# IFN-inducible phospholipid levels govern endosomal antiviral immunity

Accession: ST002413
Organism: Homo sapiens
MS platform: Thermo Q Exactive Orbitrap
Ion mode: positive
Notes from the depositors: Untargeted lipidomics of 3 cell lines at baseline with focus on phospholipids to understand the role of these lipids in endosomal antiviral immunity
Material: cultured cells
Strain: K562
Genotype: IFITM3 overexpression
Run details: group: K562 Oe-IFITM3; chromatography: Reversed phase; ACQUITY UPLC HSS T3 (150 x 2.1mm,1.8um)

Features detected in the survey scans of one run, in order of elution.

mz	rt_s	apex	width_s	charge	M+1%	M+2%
441.2977	530	6.5e4	14	1	27	-
222.0050	530	2.2e4	104	-	-	-
169.1775	530	1.5e4	26	-	-	-
199.0756	530	1.4e4	105	-	-	-
220.9711	530	8.2e3	4	-	-	-
169.1338	532	9.1e3	23	-	-	-
328.1860	532	8.0e3	16	-	-	-
774.5982	532	7.2e3	7	-	-	-
236.0122	533	1.0e4	19	-	-	-
267.2319	533	1.0e4	18	-	-	-
270.0020	533	8.7e3	14	-	-	-
477.3690	534	5.5e4	14	-	-	-
286.2376	534	1.2e4	16	-	-	-
134.1426	534	1.2e4	242	-	-	-
452.3218	534	1.1e4	6	-	-	-
444.4047	534	1.1e4	7	-	-	-
285.2255	534	8.9e3	20	-	-	-
155.1479	535	4.5e4	47	-	-	-
249.2430	535	1.2e4	19	-	-	-
240.9756	536	2.5e4	114	-	-	-
280.9545	536	2.3e4	83	-	-	-
249.2667	536	1.6e4	13	-	-	-
169.1768	536	1.4e4	26	-	-	-
239.9777	536	1.3e4	92	-	-	-
219.0542	536	1.3e4	108	-	-	-
177.0435	536	1.1e4	80	-	-	-
143.1180	536	9.6e3	298	-	-	-
156.0788	536	9.4e3	8	-	-	-
197.1539	536	9.4e3	3	-	-	-
141.1477	536	8.5e3	12	-	-	-
241.0360	537	4.0e4	95	-	-	-
183.1790	537	8.8e3	9	-	-	-
170.1178	537	7.1e3	5	-	-	-
203.1129	537	5.6e4	497	-	-	-
216.9815	537	8.3e3	7	-	-	-
469.4253	539	1.8e4	11	-	-	-
577.5192	539	1.4e4	9	-	-	-
241.0112	539	1.1e4	19	-	-	-
183.1747	539	9.6e3	311	-	-	-
159.9701	539	7.6e3	9	-	-	-
